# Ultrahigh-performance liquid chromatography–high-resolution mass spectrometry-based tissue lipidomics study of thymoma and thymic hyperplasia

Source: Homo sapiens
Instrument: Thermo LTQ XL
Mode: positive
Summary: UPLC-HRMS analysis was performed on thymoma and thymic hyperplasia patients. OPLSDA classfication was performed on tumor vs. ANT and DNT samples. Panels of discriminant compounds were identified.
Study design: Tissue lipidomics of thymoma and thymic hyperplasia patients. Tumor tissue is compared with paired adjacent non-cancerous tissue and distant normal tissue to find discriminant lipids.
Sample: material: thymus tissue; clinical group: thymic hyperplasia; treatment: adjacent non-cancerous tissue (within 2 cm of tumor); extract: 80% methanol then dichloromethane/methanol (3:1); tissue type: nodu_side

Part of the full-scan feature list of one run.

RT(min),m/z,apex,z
15.25,665.690,1.5e4,1
15.25,794.683,1.4e4,1
15.25,746.626,7.7e3,-
15.25,796.700,6.4e3,1
15.25,964.793,5.5e3,-
15.25,786.658,5.3e3,-
15.25,240.268,5.0e3,-
15.25,586.538,4.3e3,-
15.25,848.731,4.0e3,1
15.25,139.050,3.4e3,-
15.26,663.673,5.6e3,1
15.26,586.590,5.6e3,-
15.26,374.361,4.4e3,-
15.26,577.600,4.2e3,-
15.26,626.569,3.4e3,-
15.30,624.627,4.3e4,1
15.30,652.658,4.9e3,1
15.30,113.070,4.2e3,-
15.30,669.684,3.8e3,-
15.30,769.672,3.5e3,-
15.32,596.596,3.0e4,-
15.32,934.804,2.6e4,1
15.32,214.089,1.5e4,-
15.32,862.747,1.5e4,1
15.32,865.765,5.6e3,-
15.32,878.741,4.8e3,-
15.32,962.826,3.8e3,-
15.33,904.757,1.8e4,1
15.33,676.658,7.1e3,1
15.33,696.611,5.3e3,1
15.33,919.805,3.7e3,-
15.35,932.789,5.9e4,1
15.35,958.804,2.8e4,1
15.35,906.773,1.8e4,1
15.35,886.726,1.2e4,1
15.35,668.652,9.0e3,1
15.35,874.650,6.6e3,1
15.35,823.656,6.4e3,1
15.35,228.149,3.8e3,-
15.35,722.627,3.4e3,1
15.35,909.712,3.4e3,-
15.37,681.684,2.4e4,1
15.37,960.819,2.1e4,1
15.37,804.681,1.8e4,1
15.37,715.584,1.0e4,1
15.37,664.657,6.5e3,1
15.37,842.703,6.0e3,1
15.37,879.742,5.6e3,-
15.37,706.668,3.9e3,-
15.39,760.642,1.7e4,1
15.39,178.037,5.3e3,-
15.39,618.616,4.8e3,-
15.39,607.559,4.8e3,-
15.40,123.055,3.8e4,-
15.40,695.537,7.5e3,1
15.40,880.713,7.0e3,1
15.40,101.868,5.3e3,-
15.40,965.795,3.7e3,-
15.40,992.825,3.6e3,-
15.42,647.556,1.3e4,1
15.42,666.637,9.9e3,1
15.42,884.850,6.5e3,1
15.42,814.709,6.2e3,-
15.42,732.829,6.1e3,1
15.42,877.866,4.1e3,-
15.42,686.619,3.9e3,-
15.42,893.719,3.6e3,1
15.42,104.758,3.4e3,-
15.44,684.612,3.2e4,-
15.44,713.646,1.8e4,-
15.44,887.749,9.1e3,-
15.44,668.616,8.5e3,1
15.44,698.663,4.0e3,-
15.44,929.908,3.4e3,-
15.46,774.657,5.1e3,-
15.46,628.598,4.4e3,1
15.46,853.726,4.0e3,-
15.46,275.277,3.8e3,-
15.46,919.732,3.6e3,1
15.46,470.418,3.4e3,-
15.47,602.584,7.8e3,1
15.47,826.710,6.8e3,1
15.49,712.643,4.4e4,-
15.49,130.086,1.5e4,-
15.49,608.632,1.3e4,1
15.49,653.689,5.1e3,-
15.49,318.299,4.7e3,-
15.49,808.700,4.3e3,-
15.49,729.600,3.9e3,-
15.51,679.706,5.7e4,1
15.51,874.321,2.3e4,1
15.51,886.746,1.7e4,-
15.51,685.615,1.4e4,-
15.51,967.812,4.4e3,-
15.51,775.661,3.8e3,-
15.52,859.855,5.1e3,-
15.52,125.070,4.3e3,-
15.52,707.736,4.1e3,1
15.54,738.659,5.2e4,1
15.54,940.794,3.6e4,-
15.54,710.627,3.1e4,1
15.54,833.841,2.0e4,1
15.54,846.691,1.9e4,1
15.54,872.707,1.1e4,1
15.54,1177.810,8.7e3,1
15.54,378.999,7.8e3,-
15.54,968.825,6.3e3,-
15.54,922.722,4.4e3,-
15.54,892.776,3.6e3,-
15.56,736.643,4.6e4,1
15.56,837.734,5.8e3,-
15.56,638.642,4.7e3,-
15.56,694.632,4.2e3,-
15.58,790.690,3.3e4,1
15.58,980.275,1.6e4,1
15.58,835.719,3.7e3,-
15.58,860.858,3.4e3,-
15.60,762.658,2.0e4,-
15.60,720.685,4.4e3,-
15.60,682.668,3.4e3,-
15.61,788.673,3.2e4,1
15.61,856.721,2.0e4,1
15.61,817.706,1.8e4,-
15.61,665.689,1.4e4,1
15.61,632.632,1.3e4,1
15.61,966.809,8.6e3,-
15.61,672.624,6.2e3,-
15.61,936.810,3.9e3,-
15.61,876.763,3.8e3,-
15.63,560.575,2.5e4,1
15.63,934.804,2.1e4,-
15.63,817.709,1.8e4,-
15.63,699.593,1.7e4,1
15.63,636.664,4.9e3,-
15.63,586.589,4.9e3,-
15.63,909.792,4.9e3,-
15.63,743.615,4.8e3,-
15.63,577.600,4.8e3,-
15.65,744.651,2.2e4,1
15.65,763.661,1.0e4,-
15.65,824.730,7.1e3,1
15.65,240.268,5.9e3,-
15.65,680.652,4.0e3,-
15.65,794.811,3.8e3,-
15.66,145.169,6.8e4,-
15.66,116.070,2.5e4,-
15.66,830.660,1.7e4,1
15.66,114.065,9.4e3,-
15.66,622.647,3.8e3,-
15.66,699.631,3.8e3,-
15.68,961.822,1.2e4,-
15.68,136.061,6.3e3,-
15.68,678.673,5.5e3,-
15.68,312.016,5.2e3,-
15.68,698.627,5.1e3,-
15.70,842.721,2.5e4,-
15.70,814.689,1.8e4,-
15.70,864.762,1.7e4,1
15.70,724.643,1.0e4,1
15.70,318.942,5.1e3,-
15.70,895.733,4.9e3,1
15.70,712.678,3.9e3,-
15.70,881.757,3.3e3,-
15.72,840.723,9.9e3,-
15.72,416.372,4.6e3,-
15.73,125.107,1.8e4,-
15.73,760.860,6.2e3,1
15.73,111.055,3.7e3,-
15.73,123.091,3.4e3,-
15.75,588.605,1.3e4,1
15.75,850.747,6.6e3,-
15.75,101.868,6.5e3,-
15.75,962.835,6.4e3,1
15.75,460.267,6.4e3,1
15.75,970.840,5.7e3,-
15.75,855.740,3.4e3,-
15.77,864.742,1.4e4,1
15.77,801.670,8.0e3,1
15.77,294.981,4.9e3,-
15.77,878.777,3.6e3,-
15.79,840.705,1.0e4,1
15.79,325.219,9.5e3,-
15.81,868.737,1.8e4,1
15.81,750.658,1.5e4,1
15.81,652.658,1.1e4,1
15.81,1054.800,6.8e3,1
15.81,196.821,6.7e3,-
15.81,1072.847,3.4e3,1
15.82,832.712,6.6e3,1
15.82,969.827,5.2e3,-
15.82,696.684,4.3e3,1
15.82,904.792,3.9e3,-
15.84,866.720,1.8e4,1
15.84,664.658,1.0e4,1
15.84,757.631,4.8e3,-
15.86,892.738,6.9e4,1
15.86,948.340,2.6e4,1
15.86,102.369,1.1e4,-
15.86,827.688,9.1e3,1
15.86,102.480,6.0e3,-
15.86,970.782,6.0e3,1
15.86,896.755,4.8e3,-
15.86,971.844,3.9e3,-
15.86,698.662,3.3e3,-
15.88,324.216,7.4e4,-
15.88,776.674,1.1e4,1
15.88,1030.801,8.2e3,1
15.88,1179.826,8.0e3,1
15.88,694.668,7.7e3,1
15.88,870.737,5.0e3,-
15.88,810.715,3.5e3,-
15.89,103.122,8.4e3,-
15.89,802.689,8.0e3,1
15.89,196.825,7.8e3,-
15.89,942.753,5.4e3,1
15.89,171.185,5.2e3,-
15.89,882.736,3.7e3,-
15.91,920.825,6.4e4,1
15.91,116.143,5.6e4,1
15.91,740.674,4.7e4,1
15.91,712.643,4.1e4,1
15.91,946.840,4.0e4,1
15.91,866.778,1.0e4,-
15.91,1054.293,7.8e3,1
15.91,836.731,6.3e3,-
15.91,696.647,3.7e3,1
15.91,352.247,3.6e3,-
15.91,854.740,3.4e3,-
15.93,892.794,4.8e4,1
15.93,636.662,5.1e3,1
15.93,830.720,4.7e3,-
15.93,937.822,3.4e3,-
15.95,130.158,1.9e4,-
15.95,861.871,1.7e4,1
15.95,874.722,5.6e3,1
15.95,871.743,3.8e3,-
15.95,900.739,3.7e3,-
15.95,121.119,3.3e3,-
15.98,815.691,7.5e4,-
15.98,878.758,7.4e4,1
15.98,630.616,2.1e4,-
15.98,833.701,6.1e3,-
15.98,867.782,4.9e3,-
16.00,884.751,6.6e3,1
16.00,121.119,6.1e3,-
16.00,118.122,5.0e3,-
16.00,1004.800,4.1e3,-
16.00,198.711,4.0e3,-
16.00,795.645,3.3e3,1
16.02,221.060,1.9e4,-
16.03,918.752,3.0e4,1
16.03,948.788,7.8e3,1
16.03,196.825,7.2e3,-
16.03,821.659,5.5e3,1
16.05,1061.822,5.4e3,1
16.05,972.855,4.1e3,1
16.05,710.699,3.4e3,1
16.07,678.673,1.2e4,1
16.07,588.605,1.0e4,1
16.07,847.675,6.6e3,1
16.07,693.721,4.6e3,-
16.07,868.715,3.9e3,-
16.07,307.054,3.8e3,-
16.09,868.777,3.9e3,-
16.10,726.658,1.0e4,1
16.10,144.101,9.0e3,-
16.10,710.663,3.5e3,1
16.12,464.371,5.0e3,-
16.12,1108.848,4.2e3,-
16.12,889.666,3.8e3,-
16.14,102.533,6.1e4,-
16.14,752.674,4.0e4,1
16.14,102.645,3.5e4,-
16.14,1023.359,2.8e4,1
16.14,899.706,2.0e4,1
16.14,880.716,1.9e4,1
16.14,1082.832,1.5e4,1
16.14,908.747,1.3e4,1
16.14,873.691,8.0e3,1
16.14,950.815,7.8e3,1
16.14,110.483,7.2e3,-
16.14,272.937,5.7e3,-
16.14,110.594,4.2e3,-
16.14,782.709,4.2e3,-
16.14,1037.823,3.9e3,1
16.16,944.768,4.0e4,1
16.16,1022.358,2.4e4,-
16.16,915.681,1.0e4,1
16.16,815.698,9.0e3,-
16.16,896.809,3.8e3,-
16.16,740.709,3.7e3,-
16.16,1100.880,3.6e3,1
16.17,972.798,2.4e4,1
16.17,894.799,1.2e4,-
16.17,102.125,5.3e3,-
16.17,830.735,4.6e3,-
16.17,776.747,4.2e3,-
16.17,1032.816,3.6e3,-
16.19,847.716,5.6e4,1
16.19,846.730,1.8e4,-
16.19,869.696,9.9e3,1
16.19,923.837,5.1e3,1
16.19,1128.311,4.9e3,1
16.19,852.763,3.5e3,-
16.19,821.807,3.5e3,-
16.19,429.334,3.4e3,-
16.19,970.782,3.3e3,1
16.21,1058.832,1.4e4,1
16.21,838.747,5.0e3,-
16.21,680.690,4.9e3,-
16.21,326.268,3.8e3,-
16.21,224.956,3.4e3,-
16.22,778.690,7.1e4,1
16.22,847.820,1.2e4,1
16.22,802.762,1.2e4,1
16.22,218.138,5.5e3,-
16.22,893.811,5.0e3,-
16.22,692.689,4.3e3,-
16.22,128.070,3.4e3,-
16.24,806.722,7.3e4,1
16.24,858.752,1.3e4,1
16.24,948.854,1.3e4,1
16.24,922.837,8.5e3,1
16.24,158.964,6.6e3,-
16.24,895.810,6.6e3,-
16.24,724.714,5.5e3,1
16.24,892.807,5.4e3,-
16.24,157.133,4.5e3,-
16.24,732.720,3.7e3,-
16.26,804.706,4.2e4,1
16.26,832.736,3.7e4,-
16.26,856.736,1.9e4,1
16.26,896.743,7.2e3,1
16.26,137.045,6.9e3,-
16.26,834.741,4.7e3,-
16.26,228.195,3.3e3,-
16.28,974.813,2.7e4,1
16.28,882.752,1.5e4,1
16.28,910.783,1.4e4,1
16.28,884.768,1.2e4,1
16.28,722.700,4.6e3,-
16.29,740.675,6.8e4,1
16.29,105.424,7.1e3,-
16.29,831.725,5.8e3,-
16.29,925.721,5.3e3,1
16.29,771.644,3.8e3,-
16.29,698.663,3.8e3,-
16.29,724.679,3.8e3,1
16.29,889.902,3.3e3,-
16.31,797.662,8.2e3,1
16.33,823.676,1.4e4,1
16.33,839.650,4.2e3,-
16.33,198.697,3.3e3,-
16.34,865.666,8.9e3,-
16.34,846.781,8.2e3,-
16.34,872.723,8.0e3,-
16.38,849.693,2.1e4,1
16.38,875.775,1.5e4,1
16.38,892.795,6.7e3,-
16.38,144.065,4.2e3,-
16.38,211.187,4.0e3,-
16.38,870.884,3.9e3,-
16.39,102.869,7.2e4,-
16.39,847.737,1.0e4,1
16.39,877.713,6.9e3,-
16.39,870.662,6.9e3,1
16.39,866.670,4.9e3,-
16.39,871.678,4.5e3,-
16.39,748.715,3.8e3,-
16.41,1068.346,5.6e4,1
16.41,871.789,2.1e4,1
16.41,917.695,2.1e4,-
16.41,844.712,1.8e4,-
16.41,953.833,1.5e4,1
16.41,897.828,1.5e4,-
16.41,844.778,1.5e4,1
16.41,1096.376,1.4e4,-
16.41,871.815,7.8e3,-
16.41,224.446,5.6e3,-
16.41,980.862,4.8e3,1
16.41,845.795,4.7e3,-
16.41,241.393,4.1e3,-
16.41,694.706,4.0e3,-
16.41,157.133,3.6e3,-
16.41,198.694,3.5e3,-
16.43,102.980,2.5e4,-
16.43,898.747,2.4e4,-
16.43,1097.377,1.6e4,1
16.43,900.813,1.3e4,-
16.43,224.195,1.1e4,2
16.43,632.632,1.0e4,1
16.43,198.706,8.4e3,-
16.43,429.140,7.5e3,-
16.43,1110.862,6.5e3,-
16.43,914.779,5.7e3,-
16.43,893.798,5.4e3,-
16.43,217.942,5.3e3,-
16.43,898.665,4.8e3,-
16.43,879.743,4.2e3,1
16.43,925.732,3.5e3,-
